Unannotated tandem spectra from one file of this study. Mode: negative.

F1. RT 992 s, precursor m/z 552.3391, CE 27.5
61.9883 (100), 68.8203 (41)

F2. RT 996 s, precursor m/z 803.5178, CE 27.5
61.9883 (100), 146.9660 (17), 255.2329 (23), 283.2644 (10)

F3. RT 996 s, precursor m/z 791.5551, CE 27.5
61.9883 (100), 78.9589 (14), 255.2328 (13), 279.2322 (21)

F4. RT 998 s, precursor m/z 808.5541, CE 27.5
61.9883 (100), 281.2485 (7), 282.2523 (6), 283.2650 (2), 284.2683 (2)

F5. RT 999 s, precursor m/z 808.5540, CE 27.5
61.9883 (100), 281.2488 (6), 282.2517 (4), 283.2646 (3)

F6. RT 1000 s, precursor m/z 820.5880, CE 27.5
61.9883 (100), 75.0087 (6), 78.9590 (5), 146.9661 (5), 255.2323 (3), 283.2641 (7), 303.2328 (13), 337.3110 (10), 357.2798 (5)

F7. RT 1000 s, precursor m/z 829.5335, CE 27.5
61.9883 (100), 78.9590 (6), 140.0118 (4), 146.9658 (6), 196.0381 (3), 255.2323 (3), 281.2485 (66), 283.2642 (28), 284.2674 (4), 303.2324 (3), 309.2794 (3), 347.2592 (4), 348.2618 (4)

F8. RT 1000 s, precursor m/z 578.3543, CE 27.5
59.0138 (19), 61.9883 (75), 115.0401 (100), 283.2639 (40)

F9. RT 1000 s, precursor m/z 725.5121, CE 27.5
61.9883 (100), 78.9590 (7), 152.9957 (7), 279.2345 (3), 283.2645 (13), 305.2491 (3)

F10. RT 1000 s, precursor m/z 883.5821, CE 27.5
61.9883 (100), 98.3346 (14), 146.9660 (35)

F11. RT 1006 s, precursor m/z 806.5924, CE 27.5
61.9883 (100), 87.0088 (4), 255.2325 (5), 281.2486 (8), 283.2641 (2)

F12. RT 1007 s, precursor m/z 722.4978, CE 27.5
61.9883 (100), 78.9590 (30)

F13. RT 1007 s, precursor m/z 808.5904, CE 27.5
61.9883 (100), 281.2491 (4), 282.2523 (3)

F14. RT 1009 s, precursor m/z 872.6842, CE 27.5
61.9883 (100), 71.0137 (2), 87.0087 (3), 89.0245 (2), 146.9660 (4)

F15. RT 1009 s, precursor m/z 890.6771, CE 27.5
61.9883 (100), 146.9660 (6)

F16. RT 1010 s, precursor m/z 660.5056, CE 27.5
61.9882 (71), 78.9589 (100), 255.2328 (40)

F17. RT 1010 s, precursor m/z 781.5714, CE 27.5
61.9883 (100), 255.2331 (4)

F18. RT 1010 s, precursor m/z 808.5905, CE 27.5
61.9883 (100), 281.2486 (6), 282.2522 (4), 283.2644 (2)

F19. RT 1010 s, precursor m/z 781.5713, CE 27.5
61.9883 (100), 255.2329 (4)

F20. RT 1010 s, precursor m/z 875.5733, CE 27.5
61.9883 (100), 63.9925 (3), 129.9758 (20), 146.9658 (4)

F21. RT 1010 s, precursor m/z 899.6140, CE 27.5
68.8241 (55), 87.0087 (40), 98.3363 (47), 112.9856 (60), 146.9660 (100)

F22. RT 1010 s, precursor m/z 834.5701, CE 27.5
61.9883 (100), 146.9659 (8), 283.2643 (6), 307.2640 (6)

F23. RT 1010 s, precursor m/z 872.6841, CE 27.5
61.9883 (100), 71.0138 (3), 87.0088 (2), 89.0245 (3), 146.9660 (3)

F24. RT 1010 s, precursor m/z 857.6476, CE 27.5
61.9883 (100), 98.3359 (2), 112.9858 (3), 146.9659 (9)

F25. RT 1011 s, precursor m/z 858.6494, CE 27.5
61.9883 (100), 72.9930 (6), 112.9856 (11), 146.9659 (19)

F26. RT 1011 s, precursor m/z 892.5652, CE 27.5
98.3353 (2), 129.9757 (6), 146.9660 (100)

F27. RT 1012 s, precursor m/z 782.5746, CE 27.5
61.9883 (100), 78.9591 (4), 146.9661 (6), 255.2328 (5), 283.2638 (5)

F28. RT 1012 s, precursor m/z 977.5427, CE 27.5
68.7694 (5), 68.8569 (6), 98.3345 (7), 146.9660 (100)

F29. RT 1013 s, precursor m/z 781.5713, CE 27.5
61.9883 (100), 255.2333 (4)

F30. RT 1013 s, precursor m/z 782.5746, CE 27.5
61.9883 (100), 146.9661 (7), 255.2332 (5)

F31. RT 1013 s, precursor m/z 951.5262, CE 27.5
98.3360 (7), 146.9660 (100)

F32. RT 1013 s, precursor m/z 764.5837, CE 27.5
61.9883 (100), 255.2322 (28)

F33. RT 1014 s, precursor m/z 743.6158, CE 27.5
61.9883 (100), 281.2487 (18), 283.2642 (9)

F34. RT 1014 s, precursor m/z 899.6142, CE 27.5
98.3349 (51), 112.9857 (70), 146.9659 (100)

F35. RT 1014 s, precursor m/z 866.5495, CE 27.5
61.9883 (99), 98.3345 (4), 129.9758 (2), 146.9660 (100)

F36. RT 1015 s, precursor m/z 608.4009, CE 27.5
61.9883 (100), 98.3356 (5)

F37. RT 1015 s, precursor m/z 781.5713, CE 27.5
61.9883 (100), 255.2332 (4)

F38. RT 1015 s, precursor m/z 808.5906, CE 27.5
61.9883 (100), 281.2489 (5), 282.2520 (4), 283.2646 (2)

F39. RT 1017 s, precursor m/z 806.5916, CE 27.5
61.9883 (100), 87.0087 (5), 255.2333 (5), 281.2493 (3)

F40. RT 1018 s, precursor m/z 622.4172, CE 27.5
61.9883 (100), 78.9591 (7), 255.2323 (7), 283.2638 (7)

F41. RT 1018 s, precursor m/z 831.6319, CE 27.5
61.9883 (100), 146.9662 (8)

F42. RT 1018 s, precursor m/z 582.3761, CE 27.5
61.9883 (100), 68.7856 (14)

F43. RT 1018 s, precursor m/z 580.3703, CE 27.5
61.9883 (100), 78.9589 (2), 98.3357 (7)

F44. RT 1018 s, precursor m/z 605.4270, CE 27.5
61.9883 (100), 68.9051 (62), 78.9589 (52), 255.2326 (59)

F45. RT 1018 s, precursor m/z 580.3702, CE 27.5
61.9883 (100), 492.4789 (2)

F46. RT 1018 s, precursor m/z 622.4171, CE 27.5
61.9883 (100), 78.9589 (6), 99.0087 (6), 255.2325 (7), 283.2645 (6)

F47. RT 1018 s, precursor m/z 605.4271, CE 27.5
68.8141 (100), 78.9590 (80), 283.2644 (76)

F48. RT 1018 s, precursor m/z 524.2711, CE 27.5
61.9883 (100), 68.8154 (8)

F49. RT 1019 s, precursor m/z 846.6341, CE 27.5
61.9883 (100), 78.9591 (2), 146.9662 (3), 281.2484 (4)

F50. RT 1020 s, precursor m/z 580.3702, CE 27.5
61.9883 (100), 78.9590 (4), 256.8638 (4), 448.7104 (4)

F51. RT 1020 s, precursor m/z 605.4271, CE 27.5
61.9883 (100), 78.9591 (45), 98.3343 (33), 283.2643 (33)
